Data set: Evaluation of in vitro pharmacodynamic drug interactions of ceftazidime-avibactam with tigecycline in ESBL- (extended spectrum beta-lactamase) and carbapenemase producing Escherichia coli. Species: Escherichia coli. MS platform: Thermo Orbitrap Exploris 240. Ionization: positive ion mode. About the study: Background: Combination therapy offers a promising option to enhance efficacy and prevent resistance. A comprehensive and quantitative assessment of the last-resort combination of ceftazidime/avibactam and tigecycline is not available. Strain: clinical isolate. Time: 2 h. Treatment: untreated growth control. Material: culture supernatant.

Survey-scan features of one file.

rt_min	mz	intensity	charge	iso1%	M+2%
12.95	227.114	1.6e6	-	-	-
12.95	285.203	1.3e6	-	-	-
12.95	278.153	8.5e5	-	-	-
12.95	221.077	8.0e5	-	-	-
12.96	90.055	2.6e6	-	-	-
12.98	175.086	6.2e5	-	-	-
12.99	197.101	9.5e5	-	-	-
12.99	364.135	7.5e5	-	-	-
13.01	523.342	3.8e6	1	19	-
13.01	130.097	2.0e6	1	5	-
13.01	697.453	1.8e6	1	29	-
13.01	157.108	1.8e6	1	7	-
13.01	355.250	9.3e5	-	-	-
13.01	60.056	8.6e5	-	-	-
13.01	512.294	6.6e5	-	-	-
13.01	112.087	6.5e5	-	-	-
13.01	371.212	5.3e5	-	-	-
13.01	164.112	5.0e5	-	-	-
13.02	115.086	8.8e5	-	-	-
13.02	228.417	5.1e5	-	-	-
13.04	399.238	2.5e6	1	17	8
13.04	175.087	1.2e6	-	-	-
13.04	180.135	8.1e5	-	-	-
13.06	70.065	4.3e6	1	6	-
13.06	633.338	6.3e5	-	-	-
13.07	171.149	8.0e5	-	-	-
13.09	72.081	3.1e6	-	-	-
13.12	285.084	1.6e6	1	10	-
13.12	416.225	8.6e5	1	19	-
13.12	429.245	5.9e5	1	26	-
13.13	401.214	1.2e6	1	21	-
13.13	201.111	9.5e5	-	-	-
13.15	90.055	2.4e6	-	-	-
13.15	84.079	5.6e5	-	-	-
13.16	131.129	5.0e6	-	-	-
13.16	86.096	4.7e6	-	-	-
13.16	70.065	3.7e6	-	-	-
13.16	72.081	3.1e6	-	-	-
13.16	311.173	8.9e5	-	-	-
13.16	239.114	6.1e5	-	-	-
13.16	102.055	5.3e5	-	-	-
13.18	479.724	8.7e5	2	54	-
13.18	372.224	7.0e5	-	-	-
13.18	569.759	6.2e5	2	40	-
13.18	474.256	5.4e5	-	-	-
13.19	244.165	5.8e6	1	12	-
13.19	303.112	1.8e6	1	13	-
13.19	256.645	8.1e5	-	-	-
13.19	373.233	6.2e5	-	-	-
13.21	272.172	1.9e6	-	-	-
13.21	569.777	8.7e5	2	60	-
13.22	512.282	1.2e6	1	27	-
13.24	148.116	6.7e6	-	-	-
13.24	153.133	1.8e6	-	-	-
13.24	797.414	5.8e5	1	32	-
13.26	225.127	5.6e6	1	9	-
13.26	358.208	1.7e6	-	-	-
13.26	213.098	1.3e6	-	-	-
13.26	69.070	7.7e5	-	-	-
13.26	104.120	7.1e5	-	-	-
13.26	161.128	6.1e5	-	-	-
13.27	104.126	4.1e6	-	-	-
13.27	147.109	2.5e6	-	-	-
13.27	346.208	2.4e6	1	18	-
13.27	371.232	1.2e6	-	-	-
13.27	147.107	1.1e6	-	-	-
13.27	147.105	7.3e5	-	-	-
13.27	284.171	7.3e5	-	-	-
13.27	228.417	6.4e5	-	-	-
13.27	286.151	6.0e5	-	-	-
13.29	147.109	3.6e6	-	-	-
13.29	147.116	3.5e6	-	-	-
13.29	147.107	1.1e6	-	-	-
13.29	87.093	8.0e5	-	-	-
13.29	317.193	7.2e5	-	-	-
13.29	477.270	7.2e5	-	-	-
13.30	153.133	6.8e6	-	-	-
13.30	70.065	2.1e6	-	-	-
13.30	136.106	2.1e6	-	-	-
13.30	101.107	9.8e5	-	-	-
13.30	228.418	5.7e5	-	-	-
13.32	439.218	3.6e6	1	20	-
13.32	148.110	3.5e6	1	9	-
13.32	173.128	7.8e5	-	-	-
13.33	542.292	1.6e6	1	27	-
13.33	373.208	6.5e5	-	-	-
13.33	655.340	5.6e5	-	-	-
13.35	130.105	7.0e5	-	-	-
13.36	131.089	6.2e6	-	-	-
13.36	277.139	2.2e6	1	15	-
13.36	396.236	9.9e5	2	47	-
13.36	459.267	7.8e5	-	-	-
13.36	130.083	6.4e5	-	-	-
13.36	791.465	6.1e5	-	-	-
13.38	333.213	5.5e6	1	16	-
13.38	147.118	1.2e6	-	-	-
13.38	695.829	8.3e5	-	-	-
13.38	148.119	6.0e5	-	-	-
13.39	375.224	4.4e6	1	15	-
13.41	490.250	3.4e6	1	25	4
13.41	262.140	3.0e6	1	12	-
13.41	557.303	2.8e6	1	25	-
13.41	494.308	9.9e5	-	-	-
13.43	118.086	3.4e6	-	-	-
13.43	507.277	2.4e6	2	47	-
13.43	331.209	1.4e6	1	12	-
13.44	218.150	2.1e6	1	13	-
13.44	388.219	8.2e5	1	19	-
13.44	695.328	7.6e5	-	-	-
13.44	376.219	7.3e5	1	16	-
13.46	662.312	6.8e5	2	67	-
13.46	445.240	5.4e5	1	17	-
13.46	205.118	5.2e5	-	-	-
13.47	87.100	3.1e6	-	-	-
13.47	258.145	7.4e5	1	12	-
13.49	118.086	4.2e6	-	-	-
13.49	249.045	2.0e6	-	-	-
13.49	245.038	1.0e6	-	-	-
13.49	74.060	7.4e5	-	-	-
13.49	241.031	6.4e5	-	-	-
13.49	247.658	5.1e5	-	-	-
13.50	72.081	3.0e6	-	-	-
13.50	285.203	3.0e6	1	15	-
13.52	304.161	1.8e6	1	13	-
13.52	143.105	6.9e5	-	-	-
13.52	304.174	6.2e5	-	-	-
13.52	278.651	6.0e5	-	-	-
13.55	131.118	5.5e5	-	-	-
13.55	329.193	5.0e5	-	-	-
13.58	213.098	5.5e6	1	8	2
13.58	690.312	1.1e6	2	62	-
13.59	276.166	2.5e6	1	10	-
13.59	526.243	7.2e5	2	56	-
13.59	467.225	5.5e5	1	19	-
13.61	501.376	1.3e6	1	27	-
13.61	290.146	1.0e6	1	15	-
13.61	289.187	8.2e5	1	14	-
13.61	251.192	7.2e5	2	26	-
13.63	397.256	2.7e6	1	21	-
13.63	90.055	2.4e6	-	-	-
13.63	427.709	1.1e6	2	38	-
13.66	84.081	1.4e6	-	-	-
13.66	360.199	9.3e5	1	12	-
13.66	267.109	5.7e5	-	-	-
13.67	409.753	8.2e5	2	33	-
13.67	247.153	8.0e5	-	-	-
13.67	354.177	7.4e5	1	21	-
13.69	115.086	4.5e6	1	2	-
13.69	276.155	2.0e6	1	12	-
13.69	301.187	5.1e5	-	-	-
13.70	766.869	5.3e5	2	93	-
13.72	70.065	6.0e6	1	4	-
13.72	90.055	2.4e6	-	-	-
13.73	115.087	5.9e6	1	5	-
13.73	118.086	3.8e6	-	-	-
13.73	490.250	2.3e6	1	21	-
13.73	421.212	5.1e5	2	47	-
13.76	301.223	3.2e6	1	14	-
13.76	262.140	3.0e6	1	15	-
13.76	481.316	5.5e5	1	19	-
13.78	258.194	8.3e5	1	7	-
13.78	240.171	8.2e5	1	15	-
13.79	129.102	3.8e6	-	-	-
13.79	588.407	3.6e6	1	29	5
13.79	72.081	3.0e6	-	-	-
13.79	294.707	2.7e6	2	31	-
13.79	120.589	5.5e5	-	-	-
13.81	526.298	6.1e5	1	27	-
13.81	439.195	5.7e5	2	43	-
13.83	450.712	7.4e5	2	31	-
13.83	577.775	7.3e5	2	50	-
13.83	266.166	5.4e5	2	30	-
13.86	243.109	1.4e6	1	12	-
13.87	90.055	2.3e6	-	-	-
13.87	277.164	1.1e6	-	-	-
13.87	374.215	6.1e5	-	-	-
13.89	425.262	4.1e6	1	18	2
13.89	213.135	1.4e6	-	-	-
13.89	425.214	7.7e5	1	18	-
13.89	218.142	5.1e5	-	-	-
13.90	118.086	4.1e6	-	-	-
13.90	512.282	8.5e5	-	-	-
13.90	256.645	8.1e5	-	-	-
13.90	467.706	7.8e5	2	42	-
13.90	390.209	6.7e5	-	-	-
13.90	534.250	5.4e5	2	45	-
13.92	200.139	1.9e6	1	14	-
13.92	240.132	8.6e5	1	9	-
13.92	219.147	8.5e5	1	13	-
13.92	436.199	6.0e5	2	51	-
13.95	72.081	3.2e6	-	-	-
13.95	360.199	1.3e6	1	19	-
13.96	690.312	2.5e6	2	70	-
13.96	84.081	1.4e6	-	-	-
13.96	479.223	7.4e5	2	37	-
13.98	74.060	6.5e5	-	-	-
13.98	231.134	5.3e5	-	-	-
13.99	118.086	3.9e6	-	-	-
14.01	150.058	3.3e6	-	-	-
14.03	201.123	3.0e6	1	10	-
